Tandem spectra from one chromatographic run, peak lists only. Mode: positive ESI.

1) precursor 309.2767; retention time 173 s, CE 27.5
Ion m/z,RA
63.929,0.22
89.078,0.27
91.953,1.00
216.926,0.27
230.748,0.30
309.280,0.90

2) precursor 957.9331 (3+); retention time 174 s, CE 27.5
Ion m/z,RA
221.139,0.04
239.150,0.03
283.175,0.06
307.264,0.08
309.280,1.00
310.283,0.19
327.203,0.06
371.229,0.06
419.232,0.04
463.258,0.03

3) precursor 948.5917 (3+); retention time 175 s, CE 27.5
Ion m/z,RA
197.187,0.08
242.439,0.08
283.265,0.12
309.280,1.00
310.283,0.16
365.710,0.09
371.230,0.10
1121.078,0.13

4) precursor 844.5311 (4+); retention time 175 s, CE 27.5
Ion m/z,RA
239.149,0.06
283.176,0.11
309.280,1.00
310.283,0.25
327.201,0.08
371.232,0.05
375.205,0.06
1164.177,0.06
1853.327,0.06
2079.215,0.06

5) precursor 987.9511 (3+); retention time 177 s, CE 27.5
Ion m/z,RA
221.140,0.04
239.150,0.05
283.176,0.04
309.279,1.00
310.283,0.22
327.202,0.07
331.178,0.04
371.230,0.04
415.258,0.05
463.256,0.04

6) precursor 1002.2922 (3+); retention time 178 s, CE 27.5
Ion m/z,RA
219.123,0.03
283.176,0.06
307.264,0.15
308.267,0.05
309.280,1.00
310.283,0.12
327.203,0.05
371.228,0.05
415.258,0.04
639.343,0.04

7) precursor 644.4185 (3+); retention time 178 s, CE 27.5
Ion m/z,RA
133.086,1.00
177.112,0.28
182.650,0.12
203.232,0.12
307.264,0.76
309.279,0.45
389.150,0.15
555.731,0.19
683.521,0.17
1377.078,0.19

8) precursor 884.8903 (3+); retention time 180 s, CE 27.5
Ion m/z,RA
195.123,0.04
221.139,0.03
239.150,0.05
283.176,0.06
287.150,0.03
309.280,1.00
310.283,0.16
327.202,0.06
371.228,0.04
419.227,0.03

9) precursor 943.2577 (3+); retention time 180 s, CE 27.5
Ion m/z,RA
221.139,0.04
239.149,0.04
283.176,0.06
309.280,1.00
310.283,0.16
327.203,0.06
371.229,0.04
375.205,0.04
415.256,0.04
459.283,0.03

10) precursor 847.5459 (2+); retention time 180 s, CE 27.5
Ion m/z,RA
133.086,1.00
155.070,0.11
175.097,0.09
177.112,0.28
239.150,0.11
283.177,0.10
283.264,0.50
284.268,0.15
307.264,0.81
309.280,0.25

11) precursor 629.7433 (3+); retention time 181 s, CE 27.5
Ion m/z,RA
133.086,1.00
189.718,0.36
199.290,0.35
307.262,0.96
383.760,0.48
538.886,0.58

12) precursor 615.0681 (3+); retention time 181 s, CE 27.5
Ion m/z,RA
133.086,1.00
243.308,0.38
295.478,0.44
317.220,0.46
355.771,0.52
631.287,0.65
946.294,0.55
951.126,0.61
1023.962,0.66
1331.019,0.62

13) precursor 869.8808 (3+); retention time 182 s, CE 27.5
Ion m/z,RA
221.139,0.04
239.150,0.06
283.176,0.07
307.264,0.16
308.267,0.04
309.280,1.00
310.283,0.16
327.202,0.06
371.228,0.05
375.203,0.05

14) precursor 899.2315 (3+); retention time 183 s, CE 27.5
Ion m/z,RA
221.139,0.04
239.150,0.04
283.176,0.07
309.280,1.00
310.283,0.18
327.202,0.05
371.230,0.05
415.256,0.03
419.230,0.03

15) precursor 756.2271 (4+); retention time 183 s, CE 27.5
Ion m/z,RA
221.139,0.05
239.150,0.04
243.124,0.03
283.176,0.06
287.149,0.04
309.280,1.00
310.283,0.18
327.203,0.06
371.232,0.03
375.202,0.04

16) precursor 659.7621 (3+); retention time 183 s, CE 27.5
Ion m/z,RA
177.113,0.34
212.066,0.12
240.637,0.11
283.264,0.25
307.264,0.20
309.280,1.00
310.283,0.23
403.596,0.13
609.226,0.13
686.050,0.14

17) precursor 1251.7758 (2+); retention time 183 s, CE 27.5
Ion m/z,RA
184.074,0.26
309.280,1.00
459.247,0.21
518.325,0.32
577.946,0.16
688.732,0.16
1545.090,0.17
1875.549,0.23
1917.271,0.21
1986.391,0.21

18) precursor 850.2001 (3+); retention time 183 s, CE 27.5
Ion m/z,RA
177.113,0.16
199.097,0.03
221.139,0.04
239.150,0.05
283.176,0.05
287.150,0.03
309.280,1.00
310.283,0.23
327.203,0.05
419.229,0.04

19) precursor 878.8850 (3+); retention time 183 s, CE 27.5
Ion m/z,RA
221.139,0.03
239.149,0.04
283.175,0.08
283.264,0.04
309.280,1.00
310.284,0.16
327.203,0.05
371.230,0.04
375.204,0.04

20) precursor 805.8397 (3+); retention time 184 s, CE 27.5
Ion m/z,RA
175.096,0.04
177.113,0.20
195.123,0.03
221.139,0.04
239.150,0.05
283.175,0.08
309.280,1.00
310.283,0.18
327.203,0.06
375.205,0.05

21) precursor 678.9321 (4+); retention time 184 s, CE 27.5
Ion m/z,RA
283.264,0.21
309.279,1.00
449.635,0.17
496.342,0.27
620.949,0.18
1088.210,0.19
1529.195,0.18
1867.707,0.20
2311.802,0.23
2327.741,0.21

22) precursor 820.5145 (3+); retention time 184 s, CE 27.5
Ion m/z,RA
175.098,0.04
177.113,0.18
195.123,0.03
239.150,0.07
283.178,0.05
309.280,1.00
310.283,0.18
327.204,0.05
371.229,0.03

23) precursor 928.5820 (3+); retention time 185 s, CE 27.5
Ion m/z,RA
239.150,0.04
283.176,0.05
309.280,1.00
310.283,0.14
327.202,0.05
371.231,0.04

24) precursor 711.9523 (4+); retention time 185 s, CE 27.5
Ion m/z,RA
221.140,0.07
243.123,0.07
309.279,1.00
310.284,0.16
341.034,0.06
371.232,0.07
459.282,0.08
609.278,0.07
1353.527,0.06
1355.421,0.06

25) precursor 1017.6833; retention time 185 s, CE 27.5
Ion m/z,RA
86.097,0.04
104.107,0.23
184.074,1.00
478.330,0.04
496.342,0.14
522.357,0.04

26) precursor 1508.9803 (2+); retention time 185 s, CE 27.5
Ion m/z,RA
459.250,0.57
510.357,0.05
518.324,1.00
1013.658,0.12

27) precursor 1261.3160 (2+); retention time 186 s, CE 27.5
Ion m/z,RA
459.250,0.78
460.253,0.10
518.324,1.00
519.327,0.16
1013.657,0.09
1014.664,0.04

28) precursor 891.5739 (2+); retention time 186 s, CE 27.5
Ion m/z,RA
131.070,0.07
133.086,1.00
134.090,0.07
137.060,0.08
177.113,0.28
283.176,0.08
283.264,0.23
307.264,0.91
308.269,0.17
309.278,0.29

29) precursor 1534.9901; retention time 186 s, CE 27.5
Ion m/z,RA
146.983,0.18
165.801,0.08
339.288,0.10
459.249,0.93
485.266,0.55
518.324,1.00
544.338,0.48
832.060,0.08
957.897,0.09
1084.703,0.08

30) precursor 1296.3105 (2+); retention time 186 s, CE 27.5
Ion m/z,RA
309.280,0.66
310.282,0.11
312.046,0.06
459.249,0.57
460.255,0.18
518.324,1.00
519.328,0.34
622.089,0.06
1008.583,0.07
1014.663,0.09

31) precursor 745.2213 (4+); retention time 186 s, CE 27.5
Ion m/z,RA
239.149,0.05
283.177,0.09
283.264,0.05
309.280,1.00
310.284,0.17
340.437,0.05
371.229,0.06
469.237,0.05
962.628,0.05
1247.585,0.06

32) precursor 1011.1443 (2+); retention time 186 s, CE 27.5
Ion m/z,RA
184.073,0.45
198.090,0.42
309.280,0.54
478.330,0.57
510.359,0.51
515.315,1.00
515.817,0.62
762.988,0.49
763.488,0.72
926.527,0.81

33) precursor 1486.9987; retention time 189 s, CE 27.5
Ion m/z,RA
104.107,0.61
184.074,0.68
478.331,0.18
496.341,1.00
510.354,0.03

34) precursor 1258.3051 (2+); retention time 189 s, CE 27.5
Ion m/z,RA
478.332,0.47
510.357,0.83
515.316,1.00
515.814,0.32
762.989,0.60
763.485,0.57
926.523,0.85
1010.647,0.34
1421.863,0.74
1422.865,0.75

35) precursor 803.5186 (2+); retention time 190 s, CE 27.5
Ion m/z,RA
133.087,0.75
177.112,0.23
199.096,0.09
283.264,0.35
284.267,0.14
307.264,1.00
307.760,0.09
309.281,0.18
419.228,0.09
1115.939,0.10

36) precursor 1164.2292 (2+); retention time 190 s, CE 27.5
Ion m/z,RA
177.112,0.10
187.487,0.05
309.280,1.00
310.285,0.11
358.733,0.06
496.448,0.07
1088.201,0.08

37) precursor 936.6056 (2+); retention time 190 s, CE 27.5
Ion m/z,RA
133.086,0.84
137.060,0.08
177.112,0.24
283.265,0.08
307.264,0.09
309.280,1.00
310.283,0.19
371.230,0.08
775.624,0.08
1190.973,0.08

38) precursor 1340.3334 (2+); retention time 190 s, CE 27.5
Ion m/z,RA
213.865,0.15
231.837,0.13
280.194,0.12
290.642,0.15
294.151,0.13
309.280,1.00
363.662,0.15
397.917,0.13
464.498,0.15
551.956,0.16

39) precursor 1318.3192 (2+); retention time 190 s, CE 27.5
Ion m/z,RA
309.280,1.00
310.285,0.15
518.326,0.16
839.571,0.14
913.673,0.15
935.541,0.15
1301.286,0.15
1305.105,0.18
1312.494,0.15
2373.425,0.18

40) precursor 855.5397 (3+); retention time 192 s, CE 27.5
Ion m/z,RA
177.113,0.15
239.150,0.05
283.176,0.06
309.280,1.00
310.283,0.20
327.202,0.04
331.177,0.04
371.227,0.04

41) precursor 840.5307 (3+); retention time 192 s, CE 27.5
Ion m/z,RA
175.097,0.04
177.113,0.14
239.150,0.04
243.124,0.03
283.176,0.06
287.148,0.03
309.280,1.00
310.283,0.19
327.203,0.06
371.229,0.04

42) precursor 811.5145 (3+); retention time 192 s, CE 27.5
Ion m/z,RA
175.097,0.03
177.113,0.16
239.149,0.05
283.176,0.06
287.150,0.04
309.280,1.00
310.283,0.17
327.202,0.05
331.177,0.03
375.205,0.04

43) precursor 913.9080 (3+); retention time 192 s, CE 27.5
Ion m/z,RA
239.150,0.04
283.176,0.05
287.151,0.03
307.264,0.07
309.279,1.00
310.283,0.15
327.203,0.04
371.230,0.05
415.256,0.03
419.230,0.03

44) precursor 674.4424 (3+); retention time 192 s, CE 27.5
Ion m/z,RA
177.113,0.22
184.074,0.24
221.139,0.04
283.177,0.06
283.264,0.23
287.150,0.05
309.280,1.00
310.284,0.17
327.203,0.06
503.312,0.05

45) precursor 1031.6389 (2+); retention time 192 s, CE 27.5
Ion m/z,RA
184.074,1.00
309.279,0.75
459.248,0.54
460.256,0.25
476.232,0.28
477.228,0.37
496.340,0.61
518.326,0.41
519.331,0.27
536.304,0.41

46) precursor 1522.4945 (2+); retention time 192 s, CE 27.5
Ion m/z,RA
459.250,0.62
460.258,0.09
485.264,0.14
496.344,0.06
518.324,1.00
519.326,0.17
544.338,0.23
545.346,0.05
1013.661,0.12
1039.679,0.05

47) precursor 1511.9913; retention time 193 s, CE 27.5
Ion m/z,RA
104.107,1.00
105.111,0.10
459.250,0.50
460.252,0.25
461.253,0.13
496.341,0.16
518.325,0.38
519.325,0.23
520.331,0.09
761.848,0.09

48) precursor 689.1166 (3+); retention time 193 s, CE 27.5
Ion m/z,RA
175.097,0.04
177.113,0.22
239.150,0.03
283.176,0.06
283.264,0.22
309.280,1.00
310.283,0.20
415.255,0.03
516.569,0.03
1466.725,0.03

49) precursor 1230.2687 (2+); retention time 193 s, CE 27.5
Ion m/z,RA
177.113,0.13
259.030,0.08
309.279,1.00
313.169,0.09
416.643,0.10
505.956,0.09
576.243,0.10
1586.507,0.11
1705.564,0.12
2192.296,0.13

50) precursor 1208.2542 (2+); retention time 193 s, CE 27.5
Ion m/z,RA
177.112,0.11
216.075,0.06
260.363,0.06
309.280,1.00
310.283,0.15

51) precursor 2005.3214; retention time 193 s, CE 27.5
Ion m/z,RA
226.031,0.14
459.249,1.00
485.262,0.20
518.322,0.92
526.455,0.18
803.078,0.18
886.077,0.18

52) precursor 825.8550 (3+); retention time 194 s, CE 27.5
Ion m/z,RA
177.113,0.19
221.139,0.04
239.150,0.05
283.176,0.06
287.149,0.04
307.264,0.08
309.280,1.00
310.283,0.15
327.201,0.05
419.230,0.04

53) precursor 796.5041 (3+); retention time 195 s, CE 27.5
Ion m/z,RA
177.113,0.14
195.123,0.04
239.150,0.04
243.123,0.04
283.176,0.08
287.149,0.04
309.280,1.00
310.283,0.20
327.202,0.04
375.202,0.04

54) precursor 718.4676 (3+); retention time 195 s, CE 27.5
Ion m/z,RA
177.113,0.16
239.150,0.03
283.176,0.04
283.265,0.07
309.280,1.00
310.283,0.18
327.204,0.03

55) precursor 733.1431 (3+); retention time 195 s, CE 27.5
Ion m/z,RA
175.096,0.04
177.113,0.18
221.139,0.03
239.150,0.03
283.264,0.05
309.280,1.00
310.283,0.19
327.203,0.03

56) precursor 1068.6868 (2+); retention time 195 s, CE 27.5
Ion m/z,RA
184.074,0.36
309.280,1.00
485.265,0.37
486.270,0.32
487.274,0.22
488.274,0.14
544.343,0.15
545.340,0.30
546.348,0.17
573.376,0.14

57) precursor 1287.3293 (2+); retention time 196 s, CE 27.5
Ion m/z,RA
459.251,0.63
485.266,0.61
518.324,1.00
544.339,0.65
1007.669,0.10
1139.521,0.12
1610.328,0.12
1730.973,0.11
2123.179,0.12
2555.739,0.13

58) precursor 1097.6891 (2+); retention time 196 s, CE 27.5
Ion m/z,RA
309.280,1.00
310.282,0.20
485.268,0.12
518.327,0.09
544.339,0.12
613.841,0.08
1017.971,0.10
1584.300,0.09
1778.365,0.10
1931.613,0.10

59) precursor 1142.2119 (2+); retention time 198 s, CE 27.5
Ion m/z,RA
309.280,1.00
310.283,0.17
485.268,0.14
493.312,0.13
544.340,0.24
545.339,0.11
551.385,0.23
945.358,0.12
975.194,0.12
1225.248,0.15

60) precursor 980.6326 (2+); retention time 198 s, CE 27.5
Ion m/z,RA
155.070,0.03
177.113,0.13
283.176,0.04
309.279,1.00
310.283,0.05

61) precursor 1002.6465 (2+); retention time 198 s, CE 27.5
Ion m/z,RA
175.097,0.04
177.113,0.13
221.140,0.03
309.280,1.00
310.284,0.05

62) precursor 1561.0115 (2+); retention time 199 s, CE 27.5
Ion m/z,RA
271.125,0.06
300.621,0.07
418.621,0.06
459.250,0.31
485.266,0.63
518.326,0.55
544.338,1.00
689.543,0.07
1144.534,0.10
1745.616,0.08

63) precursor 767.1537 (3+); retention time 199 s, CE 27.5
Ion m/z,RA
177.112,0.18
283.175,0.07
283.265,0.06
309.279,1.00
310.282,0.09
327.202,0.08
372.579,0.04
419.226,0.04
718.980,0.05
719.107,0.06

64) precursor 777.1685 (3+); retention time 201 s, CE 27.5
Ion m/z,RA
177.113,0.11
239.149,0.04
309.280,1.00
310.283,0.14

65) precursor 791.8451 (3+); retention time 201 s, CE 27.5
Ion m/z,RA
177.113,0.15
239.151,0.04
283.265,0.37
284.268,0.09
309.280,1.00
310.284,0.18
778.475,0.04
1185.995,0.04
1589.339,0.04
1686.666,0.04

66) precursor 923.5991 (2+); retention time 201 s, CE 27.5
Ion m/z,RA
133.086,0.24
134.089,0.03
177.112,0.12
239.149,0.03
283.232,0.03
283.264,1.00
284.267,0.18
309.278,0.05
327.201,0.04
1071.538,0.04

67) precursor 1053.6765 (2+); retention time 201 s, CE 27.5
Ion m/z,RA
146.982,0.16
184.073,0.15
309.280,0.35
473.265,0.49
485.265,1.00
486.270,0.18
531.408,0.10
532.341,0.60
544.340,0.71
545.343,0.23

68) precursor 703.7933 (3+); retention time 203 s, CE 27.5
Ion m/z,RA
177.113,0.15
221.139,0.03
283.177,0.03
283.263,0.03
309.280,1.00
310.283,0.19
371.231,0.03

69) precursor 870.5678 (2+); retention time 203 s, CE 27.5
Ion m/z,RA
131.070,0.05
133.086,0.57
155.070,0.04
175.097,0.04
177.113,0.19
221.139,0.04
283.176,0.04
309.280,1.00
310.282,0.06
375.204,0.05

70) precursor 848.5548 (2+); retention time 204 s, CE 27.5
Ion m/z,RA
131.071,0.07
133.086,0.77
137.060,0.06
155.071,0.05
177.113,0.26
243.124,0.05
283.176,0.05
309.280,1.00
310.284,0.05
327.203,0.05

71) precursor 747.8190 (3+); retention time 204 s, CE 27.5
Ion m/z,RA
175.097,0.03
177.113,0.14
221.139,0.03
283.177,0.03
283.264,0.04
309.280,1.00
310.283,0.19
327.202,0.03
415.257,0.03

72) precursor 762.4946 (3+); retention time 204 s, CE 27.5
Ion m/z,RA
177.113,0.13
239.150,0.03
283.176,0.04
309.280,1.00
310.283,0.17
371.230,0.04

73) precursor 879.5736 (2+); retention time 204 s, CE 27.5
Ion m/z,RA
133.086,0.28
177.112,0.07
283.264,1.00
309.280,0.08

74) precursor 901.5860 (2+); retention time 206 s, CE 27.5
Ion m/z,RA
133.086,0.25
177.112,0.07
283.232,0.03
283.264,1.00
284.268,0.05
309.279,0.05

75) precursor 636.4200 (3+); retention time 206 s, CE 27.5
Ion m/z,RA
133.086,0.16
184.074,1.00
283.264,0.42
284.267,0.08
309.281,0.09
310.284,0.07
949.315,0.06
970.643,0.06
1245.278,0.07
1831.172,0.06

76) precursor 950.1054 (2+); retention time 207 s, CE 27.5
Ion m/z,RA
133.086,0.29
177.112,0.09
309.279,1.00
310.282,0.18
398.805,0.03
436.814,0.03
926.007,0.04

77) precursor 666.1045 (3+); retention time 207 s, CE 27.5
Ion m/z,RA
177.113,0.12
184.073,0.11
283.178,0.08
283.264,1.00
284.268,0.18
374.139,0.09
452.226,0.09
635.172,0.08
811.853,0.10
1505.964,0.12

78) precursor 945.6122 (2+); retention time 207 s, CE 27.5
Ion m/z,RA
133.086,0.24
188.825,0.07
283.264,1.00
309.280,0.11
353.718,0.07
394.779,0.07
609.796,0.09
891.351,0.10
918.612,0.11
999.368,0.10

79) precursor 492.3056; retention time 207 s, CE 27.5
Ion m/z,RA
53.906,0.18
86.097,1.00
91.949,0.37
91.953,0.31
146.982,0.31
249.928,0.25
433.273,0.45

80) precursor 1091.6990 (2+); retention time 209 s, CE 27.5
Ion m/z,RA
309.280,1.00
310.282,0.26
393.113,0.25
401.718,0.27
485.265,0.79
511.281,0.63
544.336,0.28
570.352,0.44
859.032,0.29
1058.203,0.34

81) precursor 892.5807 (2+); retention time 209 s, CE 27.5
Ion m/z,RA
133.086,0.36
177.113,0.10
309.280,1.00
310.283,0.20

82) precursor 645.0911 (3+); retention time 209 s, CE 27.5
Ion m/z,RA
133.086,0.42
175.097,0.05
177.113,0.15
265.254,0.04
283.264,0.05
309.280,1.00
309.315,0.05
310.283,0.18
807.710,0.04
1760.761,0.05

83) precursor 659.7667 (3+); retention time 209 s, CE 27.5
Ion m/z,RA
137.059,0.04
155.070,0.03
177.113,0.14
239.149,0.04
283.177,0.05
283.265,0.04
309.280,1.00
310.283,0.22
327.202,0.04
415.256,0.03

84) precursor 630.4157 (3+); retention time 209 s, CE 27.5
Ion m/z,RA
133.086,0.36
177.113,0.13
239.150,0.06
265.783,0.06
283.265,0.12
309.279,1.00
310.283,0.12
569.156,0.06
821.274,0.05
1347.464,0.07

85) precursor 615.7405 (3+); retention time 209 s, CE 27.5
Ion m/z,RA
133.086,0.51
177.112,0.20
283.264,0.26
309.279,1.00
310.283,0.23
557.165,0.45
657.203,0.10
667.529,0.09
878.459,0.10
1074.947,0.09

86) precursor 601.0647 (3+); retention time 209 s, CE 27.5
Ion m/z,RA
133.086,0.62
283.264,0.33
309.280,1.00
498.602,0.22
777.005,0.21
877.844,0.26
895.099,0.26
902.204,0.24
947.598,0.22
1158.553,0.23

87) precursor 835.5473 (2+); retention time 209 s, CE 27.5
Ion m/z,RA
133.086,0.25
177.112,0.07
283.232,0.04
283.264,1.00
309.280,0.06

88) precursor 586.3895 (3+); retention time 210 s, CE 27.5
Ion m/z,RA
133.086,0.27
283.265,0.28
436.598,0.20
459.251,0.27
518.327,0.46
527.254,1.00
530.948,0.23
660.988,0.21
1414.865,0.25
1753.047,0.25

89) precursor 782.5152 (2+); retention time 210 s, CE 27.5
Ion m/z,RA
111.044,0.07
131.071,0.07
133.086,1.00
155.071,0.08
177.113,0.32
239.150,0.10
283.175,0.09
309.280,0.83
327.202,0.07
331.178,0.06

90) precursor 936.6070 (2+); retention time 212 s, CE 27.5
Ion m/z,RA
133.086,0.30
177.113,0.10
309.280,1.00
310.283,0.22

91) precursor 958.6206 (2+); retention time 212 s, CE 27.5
Ion m/z,RA
133.086,0.30
177.113,0.10
309.280,1.00
310.283,0.17

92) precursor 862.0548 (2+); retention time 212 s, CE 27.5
Ion m/z,RA
131.070,0.03
133.086,0.32
177.112,0.11
283.176,0.03
309.280,1.00
310.284,0.05

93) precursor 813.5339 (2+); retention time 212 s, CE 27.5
Ion m/z,RA
133.086,0.22
177.112,0.08
283.264,1.00
284.268,0.05

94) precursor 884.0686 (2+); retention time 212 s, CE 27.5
Ion m/z,RA
131.070,0.03
133.086,0.35
177.113,0.10
309.280,1.00
310.283,0.19

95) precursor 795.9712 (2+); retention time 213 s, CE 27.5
Ion m/z,RA
111.044,0.05
113.059,0.05
131.070,0.06
133.086,0.69
155.070,0.06
177.113,0.22
283.176,0.05
309.280,1.00
327.202,0.06
331.176,0.05

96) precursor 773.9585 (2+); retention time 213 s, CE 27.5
Ion m/z,RA
111.044,0.09
113.060,0.07
131.071,0.08
133.086,1.00
137.060,0.07
155.071,0.07
177.113,0.25
239.149,0.08
283.177,0.08
309.279,0.86

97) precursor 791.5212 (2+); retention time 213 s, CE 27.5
Ion m/z,RA
131.070,0.03
133.086,0.22
177.112,0.06
283.176,0.03
283.232,0.03
283.264,1.00
284.267,0.06
309.282,0.06

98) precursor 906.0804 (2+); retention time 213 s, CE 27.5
Ion m/z,RA
131.071,0.03
133.086,0.33
177.112,0.09
309.280,1.00
310.283,0.26
463.253,0.03
1755.014,0.03

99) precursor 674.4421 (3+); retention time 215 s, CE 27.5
Ion m/z,RA
177.113,0.13
283.176,0.04
309.280,1.00
310.283,0.16
614.185,0.14

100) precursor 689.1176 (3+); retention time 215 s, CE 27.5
Ion m/z,RA
177.113,0.14
239.148,0.03
283.176,0.04
309.280,1.00
310.283,0.20
371.229,0.04

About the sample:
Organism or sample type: Mus musculus
MS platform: Thermo Q Exactive Orbitrap
This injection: material: blood plasma; treatment: dimethyl fumarate; medium: control diet; chromatography: Reversed phase; Thermo Acclaim C30 (150 x 2.1mm,3um); sample source: Plasma; diet: ctrl
Dataset: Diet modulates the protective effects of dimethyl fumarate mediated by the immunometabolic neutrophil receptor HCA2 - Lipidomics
